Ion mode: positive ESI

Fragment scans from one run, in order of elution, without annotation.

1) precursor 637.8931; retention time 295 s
VS (70-100%): 635.4195 | S (30-70%): 636.3824 635.3660 634.3647 215.1251 | M (10-30%): 453.1819 318.1969 263.0780 216.1332 211.0935 199.1297 195.1009 113.0578 89.0604

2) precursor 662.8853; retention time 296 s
VS (70-100%): 662.8873 661.3799 | S (30-70%): 660.3707 659.3782 623.3383 453.2455 415.2285 227.1243 215.1287 209.1151 | M (10-30%): 660.4120 659.8672 471.2610 189.1141

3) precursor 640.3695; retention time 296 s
VS (70-100%): 640.3721 | S (30-70%): 637.3239 239.1607 | M (10-30%): 638.3368 637.8618 558.7946 461.2960 227.1250 215.1290 199.1320 191.0975 149.1342 121.1070 107.0846

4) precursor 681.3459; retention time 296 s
VS (70-100%): 681.3491 | S (30-70%): 679.4548 679.3271 215.1252 | M (10-30%): 678.3873 677.8745 602.3363 473.2496 348.1580 289.1774 239.1610 227.1232 200.1443 199.1328

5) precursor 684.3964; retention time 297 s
VS (70-100%): 684.3980 681.3502 | S (30-70%): 682.3448 215.1226 | M (10-30%): 682.4240 681.9109 646.8922 494.2506 239.1642 201.1163 199.1315 191.1503 177.1163 85.0642

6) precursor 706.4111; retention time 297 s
VS (70-100%): 706.4092 | S (30-70%): 703.4199 | M (10-30%): 704.3955 251.1245 215.1295 199.1333 163.1111 | W (0-10%): 703.9444 703.9026 585.3376 538.2977 251.0951 167.1048 133.0876

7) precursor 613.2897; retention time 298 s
VS (70-100%): 613.2878 | S (30-70%): 611.3461 425.1778 | M (10-30%): 610.4026 610.3541 610.3289 597.3343 469.2461 453.1812 245.0649 227.1286 215.1336 199.1275 159.1131

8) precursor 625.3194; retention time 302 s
VS (70-100%): 622.0289 | S (30-70%): 625.3214 | M (10-30%): 623.0325 | W (0-10%): 558.0154 540.0054 477.9913 475.9958 438.2157 437.2139 413.9739 393.9674 331.9536 245.9359 211.0954

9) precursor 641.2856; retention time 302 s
VS (70-100%): 641.2846 | S (30-70%): 453.1787 | M (10-30%): 639.3344 639.2983 638.3568 471.1947 301.0908 263.0779 245.0703 228.1314 227.1259 227.0652 189.1107 | W (0-10%): 213.1133

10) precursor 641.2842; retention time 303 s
VS (70-100%): 641.2824 | S (30-70%): 245.0670 | M (10-30%): 639.3486 638.3468 471.1867 453.1702 263.0764 227.1286 227.0614 | W (0-10%): 638.8589 189.1135 171.0965 133.0846 125.0977

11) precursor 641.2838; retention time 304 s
VS (70-100%): 641.2863 | S (30-70%): 639.3645 453.1837 227.1276 | M (10-30%): 638.4290 638.3386 637.3163 525.8053 471.1910 263.0849 215.1257 209.0463 200.1319 199.1317

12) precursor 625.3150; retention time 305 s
VS (70-100%): 622.0287 | M (10-30%): 625.3184 623.0328 | W (0-10%): 558.0152 540.0062 477.9896 475.9925 437.2133 393.9690 351.9626 331.9524 289.9391 246.9193 245.9368

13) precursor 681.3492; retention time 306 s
VS (70-100%): 681.3463 679.4594 | S (30-70%): 679.4019 | M (10-30%): 679.3463 678.9087 678.3893 437.2198 215.1266 189.1117 | W (0-10%): 662.3699 493.2683 370.2145 267.1189 196.1139

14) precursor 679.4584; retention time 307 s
VS (70-100%): 679.4622 | S (30-70%): 677.3856 | M (10-30%): 677.4200 676.3807 227.1283 215.1274 177.1143 | W (0-10%): 677.8562 671.3748 659.3626 493.2448 453.2419 336.2190 133.0854

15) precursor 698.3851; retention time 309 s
VS (70-100%): 698.3833 | S (30-70%): 696.3914 695.9073 695.3832 199.1348 | M (10-30%): 695.3369 679.4235 439.1915 379.1959 367.2118 351.2000 215.1361 181.1242 125.0959

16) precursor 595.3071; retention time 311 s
VS (70-100%): 595.3108 | M (10-30%): 593.3370 | W (0-10%): 592.3237 580.3502 579.3653 579.3217 561.3671 407.2028 323.2612 199.1288 177.1046 133.0868 119.0783 95.0855

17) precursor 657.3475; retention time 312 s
VS (70-100%): 655.3715 654.3759 469.2446 227.1285 | S (30-70%): 654.8738 639.3452 621.3216 451.2327 415.2338 397.2212 215.1284 | M (10-30%): 641.3404 199.1313 177.1209

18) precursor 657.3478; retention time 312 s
VS (70-100%): 469.2403 | S (30-70%): 655.3557 654.3711 639.3407 415.2389 397.2226 227.1272 | M (10-30%): 654.8891 640.3411 621.3191 470.2480 451.2353 416.2409 171.1032

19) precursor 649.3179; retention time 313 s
VS (70-100%): 649.3232 | M (10-30%): 647.4166 647.3643 646.4150 215.1274 | W (0-10%): 646.8511 646.3271 645.4209 385.2244 337.2359 335.2184 323.2533 157.1228 133.1002

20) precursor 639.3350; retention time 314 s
VS (70-100%): 639.3378 | M (10-30%): 637.3958 637.3289 636.3876 451.2331 | W (0-10%): 636.8779 604.3948 438.2174 267.1559 233.1504 215.1234 199.1317 177.1133 133.0874

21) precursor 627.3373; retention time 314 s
VS (70-100%): 625.3481 624.0336 | S (30-70%): 625.0451 624.3428 453.2547 227.1261 | M (10-30%): 625.4018 609.3741 607.3625 439.2260 401.2222 281.1820 215.1267 195.1078

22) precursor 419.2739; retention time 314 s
VS (70-100%): 419.2767 | M (10-30%): 417.2349 | W (0-10%): 370.2021 309.1839 289.1841 259.9728 245.1456 244.1145 160.1196 157.0994 155.1022 133.0641 127.0827 125.0924

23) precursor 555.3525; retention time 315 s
VS (70-100%): 555.3518 | S (30-70%): 553.3303 | M (10-30%): 552.3200 83.0862 | W (0-10%): 553.3861 497.3194 415.2223 307.1841 227.1291 181.1183 168.0968 125.0955 99.0417 87.0426

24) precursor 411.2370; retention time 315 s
VS (70-100%): 411.2331 | M (10-30%): 321.1209 201.1495 | W (0-10%): 409.3285 409.3129 409.2813 409.2600 392.2125 386.1913 291.1534 195.1361 189.1258 141.0883 125.0986

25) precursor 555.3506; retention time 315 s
VS (70-100%): 555.3498 | S (30-70%): 553.3314 | M (10-30%): 552.3219 | W (0-10%): 552.8288 541.3425 538.2938 519.3357 379.2421 293.2136 277.2134 245.1389 227.1405 217.1497 203.1044

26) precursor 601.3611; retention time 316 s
VS (70-100%): 599.3758 | M (10-30%): 227.1272 | W (0-10%): 599.4449 598.3576 594.3350 583.3646 566.3360 415.2327 411.2518 302.0955 277.1722 253.1395 133.0876 111.0824

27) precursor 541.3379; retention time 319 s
VS (70-100%): 541.3344 399.2430 | S (30-70%): 539.3237 538.3392 523.3472 369.2224 227.1268 | M (10-30%): 539.3738 538.7903 525.3277 523.3152 521.3588 353.2331 89.0600

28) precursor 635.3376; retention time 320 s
VS (70-100%): 635.3441 | S (30-70%): 633.3654 | M (10-30%): 447.2299 133.0863 | W (0-10%): 632.8564 632.3546 631.4635 597.3593 475.2276 459.3165 410.2333 335.2148 295.2289 187.1375

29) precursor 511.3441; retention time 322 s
VS (70-100%): 511.3411 | S (30-70%): 509.3124 | M (10-30%): 502.7822 470.3021 468.9331 279.2076 139.1105 | W (0-10%): 509.6199 449.2957 340.2322 271.0822 263.1671 227.0954 105.0685

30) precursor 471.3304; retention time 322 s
VS (70-100%): 471.3304 | S (30-70%): 469.3148 405.1613 | M (10-30%): 453.3352 435.3282 423.1684 351.1834 313.1494 258.9959 243.1751 160.1156 159.1132 154.0928 137.1304

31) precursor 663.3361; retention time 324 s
VS (70-100%): 663.3382 | M (10-30%): 661.3906 660.3677 | W (0-10%): 647.3958 476.2336 475.2304 437.2083 393.2817 335.2295 319.2213 253.1435 249.1117 215.1260 155.0893

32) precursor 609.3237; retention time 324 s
VS (70-100%): 609.3272 | M (10-30%): 421.2155 | W (0-10%): 607.3407 607.3046 591.3589 561.3464 437.2172 422.2215 339.2467 293.2145 211.0933 197.1586 171.1382 125.0968

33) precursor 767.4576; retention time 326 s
VS (70-100%): 767.4523 | M (10-30%): 765.4965 765.4453 764.4385 763.4354 | W (0-10%): 765.9469 765.3846 764.9584 764.3972 763.9466 579.3427 511.3403 353.2289 215.1259

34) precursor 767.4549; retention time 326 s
VS (70-100%): 767.4518 | M (10-30%): 765.4366 764.9521 764.4521 579.3404 199.1327 | W (0-10%): 763.4515 763.4102 437.2121 293.2191 215.1322 189.1112 171.0988 133.0846

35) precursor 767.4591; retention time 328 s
VS (70-100%): 767.4614 | S (30-70%): 765.4376 | M (10-30%): 764.4507 579.3418 437.2108 435.2692 353.2320 277.2250 227.1261 215.1294 171.1029 | W (0-10%): 764.5090 393.2384 131.0862

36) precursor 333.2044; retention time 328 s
VS (70-100%): 333.2011 | M (10-30%): 331.1750 304.1273 295.1288 284.2956 279.1292 233.0160 229.1582 214.1418 197.1113 187.1024 173.1051 149.1281 | W (0-10%): 229.0710

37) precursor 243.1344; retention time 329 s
VS (70-100%): 243.1345 | M (10-30%): 222.1204 169.0880 168.0921 157.0186 123.1131 115.0716 114.0238 | W (0-10%): 177.0978 167.1057 86.0583 85.0995 81.0682

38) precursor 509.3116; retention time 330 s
VS (70-100%): 509.3112 | M (10-30%): 507.2942 | W (0-10%): 507.3296 507.2554 506.2906 425.2551 411.3352 325.2778 321.1642 289.1035 193.1226 173.1284 171.1437 171.0995

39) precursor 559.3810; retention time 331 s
VS (70-100%): 559.3806 | S (30-70%): 557.3641 | W (0-10%): 556.8225 556.3602 541.3608 540.3284 539.3711 521.3532 415.2261 227.1293 173.1126 123.0766 91.0548 89.0613

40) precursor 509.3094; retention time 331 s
VS (70-100%): 509.3051 | M (10-30%): 507.3212 507.2893 | W (0-10%): 506.3072 493.3990 491.2871 489.3584 325.2734 255.1033 231.1380 165.0946 134.1054 109.1005 101.0585

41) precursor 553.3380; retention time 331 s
VS (70-100%): 553.3339 | M (10-30%): 551.3558 551.3149 550.6268 535.3479 515.3425 325.2647 133.0825 | W (0-10%): 550.3415 536.3427 267.1620 209.0673 141.0906 101.0616

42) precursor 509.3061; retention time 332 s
VS (70-100%): 509.3137 | M (10-30%): 85.0639 | W (0-10%): 507.3427 507.2730 489.3376 231.1159 217.1070 209.1256 203.1794 203.1535 184.1117 153.0937 151.1156 120.0898

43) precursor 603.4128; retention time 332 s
VS (70-100%): 603.4043 | S (30-70%): 601.3884 | W (0-10%): 600.3510 534.3060 514.9687 441.2560 333.2014 227.1261 215.1249 177.1161 149.0937 125.0953 95.0746 89.0582

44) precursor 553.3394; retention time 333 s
VS (70-100%): 553.3353 | M (10-30%): 551.3516 551.3206 166.1270 | W (0-10%): 551.2773 550.3140 536.3309 307.2592 291.1986 245.1427 171.0966 135.0880 121.0593 101.0594

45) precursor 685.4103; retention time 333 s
VS (70-100%): 685.4149 | S (30-70%): 683.4017 | M (10-30%): 682.4137 682.3770 227.1220 89.0579 | W (0-10%): 682.8764 668.4085 593.3265 493.9909 479.3105 199.1370 133.0890 99.0413

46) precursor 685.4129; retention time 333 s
VS (70-100%): 683.4136 | S (30-70%): 683.8723 681.8879 667.3815 647.3491 513.2767 393.2554 255.1018 229.1379 227.1256 | M (10-30%): 511.3624 215.1291 171.0999 133.0851

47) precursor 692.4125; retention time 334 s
VS (70-100%): 692.4088 689.4421 | S (30-70%): 690.4058 690.3705 | M (10-30%): 690.4658 689.8928 689.3470 679.4274 672.4162 293.2061 215.1258 135.0783 125.0951 123.1199

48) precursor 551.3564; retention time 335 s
VS (70-100%): 549.3737 549.3382 548.3821 | S (30-70%): 542.3423 518.3369 517.3141 337.2480 307.2620 291.1731 275.1151 245.1360 210.1168 183.1161 125.0913

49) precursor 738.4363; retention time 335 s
VS (70-100%): 738.4362 736.4308 735.4205 | S (30-70%): 736.4937 734.4189 628.0267 227.1246 171.1394 167.1053 | M (10-30%): 701.4118 337.2213 191.1761 151.0791 107.0827

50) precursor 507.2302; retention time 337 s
VS (70-100%): 238.1216 | S (30-70%): 505.3539 256.1346 | M (10-30%): 505.2998 504.2898 455.3492 419.1806 353.1930 344.3141 252.0970 251.1467 239.1244 224.1093 105.0351

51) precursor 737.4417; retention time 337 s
VS (70-100%): 737.4379 | S (30-70%): 735.4835 735.4352 734.4420 | M (10-30%): 734.9283 733.9315 | W (0-10%): 722.9394 649.3536 569.3376 371.2444 329.2068 241.1284 199.1295 155.1070

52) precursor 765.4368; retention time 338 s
VS (70-100%): 765.4377 | M (10-30%): 763.9283 763.4284 762.9507 761.4188 | W (0-10%): 763.0900 762.4555 713.4339 577.3281 295.2264 227.1316 199.1333 153.1270 133.0890

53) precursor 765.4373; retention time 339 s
VS (70-100%): 765.4412 | S (30-70%): 763.4346 | M (10-30%): 762.4468 762.4116 577.3236 293.2150 215.1268 | W (0-10%): 761.9462 761.4165 752.9534 291.1935 228.1347 227.1284 89.0588

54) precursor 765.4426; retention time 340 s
VS (70-100%): 765.4330 | S (30-70%): 763.4308 | M (10-30%): 763.5149 762.9862 762.4413 762.3539 471.2380 437.2152 307.1497 227.1285 215.1328 199.1318 184.0779 173.1318

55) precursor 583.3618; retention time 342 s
VS (70-100%): 583.3538 | M (10-30%): 581.3850 581.3374 580.3519 307.2635 199.1325 177.1130 133.0841 | W (0-10%): 581.8414 580.8397 567.3030 443.7681 151.1131 89.0593

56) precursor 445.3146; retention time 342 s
VS (70-100%): 445.3158 | S (30-70%): 419.1729 | W (0-10%): 443.3169 443.2721 409.2663 401.1597 382.2402 333.0970 301.2834 240.9857 193.0817 163.1134 153.0929 145.0949

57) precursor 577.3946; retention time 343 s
VS (70-100%): 577.3950 | M (10-30%): 575.3246 307.2598 227.1276 133.0842 95.0858 89.0586 | W (0-10%): 574.3534 277.0974 221.1580 195.0964 177.1150 110.0619 81.0676

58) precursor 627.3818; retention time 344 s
VS (70-100%): 627.3796 | S (30-70%): 625.3704 624.0317 316.2815 | M (10-30%): 624.8736 624.3812 624.3419 623.0231 609.3762 561.3426 399.2331 307.2610 177.1069 133.0842

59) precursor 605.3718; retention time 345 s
VS (70-100%): 605.3685 | S (30-70%): 603.3574 | M (10-30%): 603.4039 602.8615 602.3548 338.2756 307.2632 | W (0-10%): 603.8683 415.2265 333.2044 308.2563 219.0483 125.0929 89.0591

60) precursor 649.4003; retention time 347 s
VS (70-100%): 649.3970 | S (30-70%): 647.3590 646.3890 | M (10-30%): 647.4260 307.2631 | W (0-10%): 646.8994 629.9048 363.1971 338.2651 335.2168 321.2401 287.0959 215.1212 107.0871

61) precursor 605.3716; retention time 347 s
VS (70-100%): 605.3727 | M (10-30%): 603.3934 602.8555 602.3635 | W (0-10%): 603.8545 585.8658 454.2596 426.3506 308.2640 307.2641 263.2416 133.1000 133.0838 89.0596

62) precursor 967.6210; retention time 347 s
VS (70-100%): 967.6180 | W (0-10%): 965.5942 965.0893 964.5781 963.7319 963.5837 963.5310 603.3904 503.3000 462.2976 357.1921 275.2112 235.1820 133.0867

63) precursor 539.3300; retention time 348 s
VS (70-100%): 539.3306 | S (30-70%): 537.3302 | M (10-30%): 536.8251 536.3325 536.2911 307.2673 | W (0-10%): 537.8165 535.3318 527.3203 523.3248 388.2196 263.2379 133.0867 95.0813

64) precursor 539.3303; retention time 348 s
VS (70-100%): 539.3279 | M (10-30%): 537.3245 536.8232 536.3176 307.2628 | W (0-10%): 537.8111 527.8224 359.2625 309.2922 263.2393 233.1043 227.1634 165.1549 135.1149

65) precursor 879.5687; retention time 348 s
VS (70-100%): 879.5659 | M (10-30%): 877.5477 | W (0-10%): 877.4891 876.9938 876.5150 875.5355 875.4548 868.0106 781.5376 729.3885 307.2588 245.1399 177.1081 163.0674

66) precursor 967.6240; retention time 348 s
VS (70-100%): 967.6131 | M (10-30%): 965.5970 964.5970 | W (0-10%): 966.0389 964.5206 963.6693 963.5729 699.4387 451.2962 321.1236 308.2684 216.1348 177.1109 133.0863

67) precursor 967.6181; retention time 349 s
VS (70-100%): 967.6145 | M (10-30%): 965.6034 964.5767 | W (0-10%): 965.0701 964.6669 963.6393 963.5871 928.6159 869.5806 700.4299 656.4034 605.3292 403.1936 133.0884

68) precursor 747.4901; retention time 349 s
VS (70-100%): 747.4867 | M (10-30%): 745.4216 744.9363 649.4486 557.3314 323.2549 | W (0-10%): 745.9174 744.4432 736.9196 650.4659 449.2513 215.1268 133.0866 91.0539

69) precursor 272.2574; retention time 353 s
VS (70-100%): 272.2554 | M (10-30%): 81.0710 | W (0-10%): 255.2284 254.2531 207.2085 173.0130 151.1138 117.0715 109.1145 109.0798 95.0986 85.1060 83.0857 79.0536

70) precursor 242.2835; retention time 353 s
VS (70-100%): 242.2800 | W (0-10%): 238.1303 214.1452 205.1184 201.1820 198.0691 143.1051 119.0833 113.1300 103.0627 103.0048 86.1017 85.0621

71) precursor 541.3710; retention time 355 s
VS (70-100%): 541.3716 | M (10-30%): 539.3298 | W (0-10%): 538.8213 538.3220 397.2170 357.2256 323.2581 313.2088 307.2595 257.1455 209.1103 133.0849 89.0573 83.0865

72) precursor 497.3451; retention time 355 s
VS (70-100%): 497.3430 | M (10-30%): 184.0728 | W (0-10%): 495.3205 495.2785 494.7943 494.3127 494.2746 479.3197 446.2959 433.1957 307.2612 227.1270 133.0843 99.0828

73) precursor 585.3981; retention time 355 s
VS (70-100%): 585.3965 | M (10-30%): 583.3587 582.3460 | W (0-10%): 582.8503 481.2831 413.1907 343.1679 323.2571 317.2038 307.2626 215.1275 199.1356 133.0869 89.0542

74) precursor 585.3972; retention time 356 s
VS (70-100%): 585.3967 | M (10-30%): 582.8445 582.3536 | W (0-10%): 583.8580 583.3762 583.2997 323.2433 313.1827 307.2636 199.1331 193.1195 133.0850 99.0804 89.0578

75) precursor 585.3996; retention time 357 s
VS (70-100%): 585.3945 | S (30-70%): 582.3496 | M (10-30%): 583.3781 582.8481 | W (0-10%): 583.2923 558.0143 468.9918 323.2764 323.2624 293.1982 169.1009 133.0865 95.0816 89.0582

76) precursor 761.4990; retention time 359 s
VS (70-100%): 761.5040 | M (10-30%): 759.4648 757.4595 199.1293 133.0812 | W (0-10%): 758.4555 758.1045 757.4153 321.2359 307.2626 277.2201 215.1227 157.0992 101.0591

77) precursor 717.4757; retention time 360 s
VS (70-100%): 717.4720 | M (10-30%): 715.4507 714.4359 | W (0-10%): 715.9116 715.3660 713.4521 677.4131 657.3988 355.2162 338.2043 337.2040 307.2665 189.1080 133.0862

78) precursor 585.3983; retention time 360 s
VS (70-100%): 585.3969 | W (0-10%): 583.8441 583.3653 583.3026 582.8511 582.3682 571.2917 424.3379 307.2628 279.2388 189.1155 135.0796 133.0840 89.0601

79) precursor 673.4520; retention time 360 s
VS (70-100%): 673.4509 | M (10-30%): 670.4207 | W (0-10%): 671.4528 671.4056 671.3607 670.4941 653.3995 485.3151 323.2511 307.2636 257.1443 215.1207 183.0999 133.0888

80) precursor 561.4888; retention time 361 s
VS (70-100%): 561.4891 | M (10-30%): 559.3680 307.2627 | W (0-10%): 559.2964 419.3867 375.1737 322.2372 321.2820 217.1217 187.1334 177.1126 133.0841 109.0994 95.0873

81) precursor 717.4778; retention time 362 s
VS (70-100%): 717.4756 | M (10-30%): 715.4363 | W (0-10%): 715.9320 715.5429 714.9507 714.4267 713.4763 678.4265 628.5928 337.2018 227.1223 216.0660 215.1273 89.0650

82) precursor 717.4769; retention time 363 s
VS (70-100%): 717.4734 | W (0-10%): 715.4760 715.4307 714.9347 714.4442 679.3909 377.2063 337.2048 319.2047 308.2681 307.2635 251.1642 177.0978 133.0880

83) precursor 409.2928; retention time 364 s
VS (70-100%): 409.2924 | W (0-10%): 393.3518 352.0910 217.1470 197.0880 196.1390 183.1155 155.1791 133.0842 127.0340 121.0345 89.0585 85.1019 77.0092

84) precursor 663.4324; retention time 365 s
VS (70-100%): 663.4277 | M (10-30%): 661.3901 | W (0-10%): 661.8976 660.8760 660.3959 475.3351 463.2469 339.2308 307.2638 223.1299 177.1123 163.1125 95.0866 89.0587

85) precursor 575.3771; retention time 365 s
VS (70-100%): 575.3785 | M (10-30%): 573.3426 | W (0-10%): 573.8426 573.4099 572.3982 572.3362 572.0256 313.2763 277.1481 245.1355 215.1277 177.0999 124.0802 89.0599

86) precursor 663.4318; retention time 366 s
VS (70-100%): 663.4290 | M (10-30%): 661.4441 661.3914 | W (0-10%): 661.8973 660.3942 477.3346 475.3459 307.2657 223.1273 215.1318 205.1269 167.1031 133.0878 89.0595

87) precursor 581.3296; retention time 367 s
VS (70-100%): 581.3315 | M (10-30%): 579.3199 393.2250 | W (0-10%): 578.3680 437.2202 394.2339 371.2381 307.2606 211.0902 189.1109 175.1131 135.1147 133.0881 127.1125

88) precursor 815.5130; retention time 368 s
VS (70-100%): 815.5127 | W (0-10%): 813.5674 813.4954 812.5658 812.5199 812.0046 811.5578 811.5292 811.4354 743.4179 729.4071 521.3458 463.2479 133.0849

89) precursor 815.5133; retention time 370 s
VS (70-100%): 815.5116 | W (0-10%): 813.4932 812.5505 811.5590 811.5187 730.4113 729.4044 551.3132 463.2527 391.1923 287.1455 199.0915 133.0847 89.0589

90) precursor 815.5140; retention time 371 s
VS (70-100%): 815.5129 | W (0-10%): 813.5756 813.5024 812.5572 812.4599 811.5626 811.5045 730.4064 729.4001 319.2231 287.1447 227.1292 199.0959 177.1142

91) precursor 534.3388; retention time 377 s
VS (70-100%): 534.3399 | S (30-70%): 532.3896 531.3840 | M (10-30%): 133.0853 89.0600 | W (0-10%): 531.8568 523.8491 316.2199 243.1451 221.1365 177.1119 169.1949 155.0973 85.1003
